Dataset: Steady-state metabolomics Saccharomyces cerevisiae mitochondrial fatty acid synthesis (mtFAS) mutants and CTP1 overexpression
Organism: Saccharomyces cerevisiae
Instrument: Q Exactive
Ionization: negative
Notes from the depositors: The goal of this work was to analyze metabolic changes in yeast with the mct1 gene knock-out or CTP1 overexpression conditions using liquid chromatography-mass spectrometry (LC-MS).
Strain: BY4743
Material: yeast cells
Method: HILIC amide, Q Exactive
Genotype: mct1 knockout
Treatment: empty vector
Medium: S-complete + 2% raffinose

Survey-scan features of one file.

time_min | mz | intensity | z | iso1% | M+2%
1.44 | 421.226 | 1.9e6 | - | - | -
1.44 | 79.957 | 1.3e6 | - | - | -
1.44 | 145.016 | 2.4e6 | - | - | -
1.45 | 351.221 | 2.2e6 | - | - | -
1.45 | 279.163 | 7.0e6 | - | - | -
1.45 | 307.195 | 5.2e6 | 1 | 18 | -
1.45 | 401.071 | 1.8e6 | - | - | -
1.46 | 263.132 | 3.4e6 | - | - | -
1.46 | 323.190 | 2.8e6 | - | - | -
1.46 | 395.247 | 1.6e6 | - | - | -
1.47 | 309.174 | 1.0e7 | - | - | -
1.47 | 82.041 | 5.7e6 | - | - | -
1.47 | 77.014 | 2.3e6 | - | - | -
1.47 | 79.957 | 1.5e6 | - | - | -
1.47 | 367.216 | 2.7e6 | - | - | -
1.48 | 304.158 | 1.7e6 | - | - | -
1.48 | 134.895 | 2.5e6 | - | - | -
1.48 | 425.258 | 1.6e6 | - | - | -
1.48 | 365.236 | 4.2e6 | - | - | -
1.48 | 381.231 | 3.2e6 | - | - | -
1.48 | 377.200 | 2.8e6 | - | - | -
1.48 | 411.242 | 2.2e6 | - | - | -
1.48 | 310.177 | 2.1e6 | - | - | -
1.48 | 439.273 | 1.5e6 | - | - | -
1.48 | 349.205 | 1.4e6 | - | - | -
1.49 | 353.200 | 7.3e6 | 1 | 15 | -
1.49 | 82.041 | 6.8e6 | - | - | -
1.49 | 365.073 | 4.7e6 | - | - | -
1.49 | 337.205 | 3.2e6 | - | - | -
1.49 | 397.226 | 5.1e6 | - | - | -
1.49 | 203.094 | 3.6e6 | - | - | -
1.50 | 349.169 | 1.7e6 | - | - | -
1.50 | 123.032 | 1.5e6 | - | - | -
1.50 | 187.063 | 9.2e6 | 1 | 15 | -
1.50 | 177.078 | 8.1e6 | 1 | 11 | -
1.50 | 82.041 | 7.5e6 | - | - | -
1.50 | 214.073 | 7.4e6 | - | - | -
1.50 | 200.058 | 5.8e6 | - | - | -
1.50 | 158.036 | 4.8e6 | - | - | -
1.50 | 81.046 | 4.7e6 | - | - | -
1.50 | 229.084 | 4.0e6 | - | - | -
1.50 | 241.084 | 3.9e6 | - | - | -
1.50 | 282.111 | 2.7e6 | - | - | -
1.50 | 235.074 | 2.6e6 | - | - | -
1.50 | 203.058 | 2.4e6 | - | - | -
1.50 | 263.105 | 2.2e6 | - | - | -
1.50 | 239.069 | 2.1e6 | - | - | -
1.50 | 230.068 | 1.8e6 | - | - | -
1.50 | 137.047 | 1.7e6 | - | - | -
1.50 | 242.116 | 1.7e6 | - | - | -
1.50 | 251.069 | 1.5e6 | - | - | -
1.50 | 194.047 | 1.4e6 | - | - | -
1.50 | 188.047 | 1.4e6 | - | - | -
1.50 | 245.116 | 1.4e6 | - | - | -
1.50 | 220.084 | 1.4e6 | - | - | -
1.51 | 161.083 | 1.0e7 | - | - | -
1.51 | 239.105 | 6.8e6 | 1 | 13 | -
1.51 | 188.094 | 6.8e6 | - | - | -
1.51 | 228.089 | 6.7e6 | - | - | -
1.51 | 108.057 | 6.4e6 | - | - | -
1.51 | 251.105 | 5.2e6 | - | - | -
1.51 | 135.068 | 5.1e6 | - | - | -
1.51 | 199.063 | 5.1e6 | - | - | -
1.51 | 160.063 | 5.0e6 | - | - | -
1.51 | 266.116 | 5.0e6 | - | - | -
1.51 | 243.100 | 5.0e6 | - | - | -
1.51 | 204.089 | 4.9e6 | - | - | -
1.51 | 471.267 | 4.7e6 | - | - | -
1.51 | 190.074 | 4.5e6 | - | - | -
1.51 | 230.105 | 4.0e6 | - | - | -
1.51 | 278.116 | 3.8e6 | - | - | -
1.51 | 240.100 | 3.8e6 | - | - | -
1.51 | 170.073 | 3.7e6 | - | - | -
1.51 | 191.094 | 3.7e6 | - | - | -
1.51 | 253.121 | 3.6e6 | - | - | -
1.51 | 279.127 | 3.3e6 | - | - | -
1.51 | 213.078 | 3.2e6 | - | - | -
1.51 | 165.078 | 3.1e6 | - | - | -
1.51 | 218.105 | 3.1e6 | - | - | -
1.51 | 208.063 | 2.9e6 | - | - | -
1.51 | 291.111 | 2.9e6 | - | - | -
1.51 | 79.030 | 2.9e6 | - | - | -
1.51 | 149.083 | 2.8e6 | - | - | -
1.51 | 280.131 | 2.7e6 | - | - | -
1.51 | 123.068 | 2.6e6 | - | - | -
1.51 | 292.132 | 2.3e6 | - | - | -
1.51 | 270.111 | 2.2e6 | - | - | -
1.51 | 281.115 | 2.1e6 | - | - | -
1.51 | 489.277 | 2.0e6 | - | - | -
1.51 | 183.031 | 1.7e6 | - | - | -
1.51 | 238.110 | 1.6e6 | - | - | -
1.51 | 229.073 | 1.6e6 | - | - | -
1.51 | 252.089 | 1.5e6 | - | - | -
1.51 | 135.040 | 1.4e6 | - | - | -
1.51 | 398.230 | 1.4e6 | - | - | -
1.51 | 120.044 | 1.3e6 | - | - | -
1.51 | 176.083 | 2.9e6 | - | - | -
1.51 | 450.289 | 1.7e6 | - | - | -
1.51 | 455.268 | 1.6e6 | - | - | -
1.51 | 133.056 | 1.5e6 | - | - | -
1.51 | 469.284 | 1.4e6 | - | - | -
1.51 | 321.122 | 1.6e6 | - | - | -
1.51 | 228.053 | 1.4e6 | - | - | -
1.51 | 134.056 | 1.4e6 | - | - | -
1.52 | 226.073 | 4.0e6 | - | - | -
1.52 | 253.084 | 3.9e6 | - | - | -
1.52 | 249.089 | 3.5e6 | - | - | -
1.52 | 267.100 | 3.4e6 | - | - | -
1.52 | 191.058 | 3.1e6 | - | - | -
1.52 | 215.057 | 2.1e6 | - | - | -
1.52 | 209.058 | 1.9e6 | - | - | -
1.52 | 164.066 | 1.3e6 | - | - | -
1.52 | 252.100 | 8.1e6 | - | - | -
1.52 | 227.105 | 7.2e6 | - | - | -
1.52 | 216.089 | 7.1e6 | - | - | -
1.52 | 201.089 | 4.8e6 | - | - | -
1.52 | 187.074 | 4.6e6 | - | - | -
1.52 | 255.100 | 4.6e6 | - | - | -
1.52 | 257.116 | 3.3e6 | - | - | -
1.52 | 215.105 | 3.1e6 | - | - | -
1.52 | 254.116 | 2.9e6 | - | - | -
1.52 | 294.111 | 2.9e6 | - | - | -
1.52 | 202.110 | 2.7e6 | - | - | -
1.52 | 217.073 | 2.7e6 | - | - | -
1.52 | 238.073 | 2.6e6 | - | - | -
1.52 | 226.085 | 2.5e6 | - | - | -
1.52 | 175.099 | 2.5e6 | - | - | -
1.52 | 268.095 | 2.4e6 | - | - | -
1.52 | 244.084 | 2.4e6 | - | - | -
1.52 | 151.099 | 2.4e6 | - | - | -
1.52 | 317.127 | 2.4e6 | - | - | -
1.52 | 485.279 | 2.3e6 | - | - | -
1.52 | 218.068 | 2.3e6 | - | - | -
1.52 | 224.058 | 2.2e6 | - | - | -
1.52 | 319.142 | 2.1e6 | - | - | -
1.52 | 279.100 | 2.0e6 | - | - | -
1.52 | 199.082 | 2.0e6 | - | - | -
1.52 | 231.100 | 1.9e6 | - | - | -
1.52 | 227.094 | 1.9e6 | - | - | -
1.52 | 256.084 | 1.8e6 | - | - | -
1.52 | 277.095 | 1.8e6 | - | - | -
1.52 | 193.073 | 1.8e6 | - | - | -
1.52 | 242.068 | 1.7e6 | - | - | -
1.52 | 307.142 | 1.7e6 | - | - | -
1.52 | 256.095 | 1.6e6 | - | - | -
1.52 | 271.095 | 1.6e6 | - | - | -
1.52 | 228.101 | 1.6e6 | - | - | -
1.52 | 201.042 | 1.6e6 | - | - | -
1.52 | 255.136 | 1.6e6 | - | - | -
1.52 | 224.069 | 1.5e6 | - | - | -
1.52 | 320.126 | 1.5e6 | - | - | -
1.52 | 225.078 | 1.5e6 | - | - | -
1.52 | 267.111 | 1.4e6 | - | - | -
1.52 | 152.083 | 1.4e6 | - | - | -
1.52 | 323.169 | 1.4e6 | - | - | -
1.52 | 285.110 | 1.4e6 | - | - | -
1.52 | 206.068 | 1.4e6 | - | - | -
1.52 | 318.122 | 1.4e6 | - | - | -
1.52 | 176.066 | 1.4e6 | - | - | -
1.52 | 307.106 | 1.3e6 | - | - | -
1.53 | 441.253 | 2.8e6 | - | - | -
1.53 | 335.190 | 1.9e6 | - | - | -
1.53 | 379.216 | 1.6e6 | - | - | -
1.53 | 82.041 | 6.1e6 | - | - | -
1.53 | 110.036 | 6.0e6 | - | - | -
1.54 | 183.042 | 1.5e6 | - | - | -
1.55 | 307.158 | 8.1e6 | 1 | 24 | -
1.55 | 281.142 | 2.3e6 | - | - | -
1.55 | 291.200 | 1.7e6 | - | - | -
1.56 | 140.026 | 1.4e6 | - | - | -
1.56 | 107.025 | 9.7e6 | - | - | -
1.56 | 161.047 | 8.2e6 | 1 | 8 | -
1.56 | 147.031 | 7.4e6 | - | - | -
1.56 | 143.036 | 6.9e6 | - | - | -
1.56 | 159.031 | 6.7e6 | - | - | -
1.56 | 150.031 | 3.4e6 | - | - | -
1.56 | 162.031 | 2.6e6 | - | - | -
1.56 | 151.063 | 2.5e6 | - | - | -
1.56 | 124.015 | 2.4e6 | - | - | -
1.56 | 102.010 | 2.3e6 | - | - | -
1.56 | 186.042 | 2.3e6 | - | - | -
1.56 | 179.058 | 2.0e6 | - | - | -
1.57 | 123.020 | 3.2e6 | - | - | -
1.57 | 97.005 | 2.1e6 | - | - | -
1.57 | 106.005 | 1.3e6 | - | - | -
1.57 | 302.129 | 1.0e7 | - | - | -
1.57 | 277.184 | 2.7e6 | - | - | -
1.57 | 268.131 | 1.9e6 | - | - | -
1.57 | 217.084 | 1.5e6 | - | - | -
1.58 | 82.041 | 7.4e6 | - | - | -
1.58 | 82.030 | 5.8e6 | - | - | -
1.58 | 81.046 | 4.7e6 | - | - | -
1.58 | 132.061 | 2.8e6 | - | - | -
1.58 | 215.069 | 2.3e6 | - | - | -
1.58 | 126.905 | 8.3e6 | - | - | -
1.61 | 232.084 | 2.2e6 | - | - | -
1.61 | 173.066 | 1.8e6 | - | - | -
1.62 | 168.032 | 1.6e6 | - | - | -
1.62 | 82.030 | 6.0e6 | - | - | -
1.63 | 187.082 | 2.2e6 | - | - | -
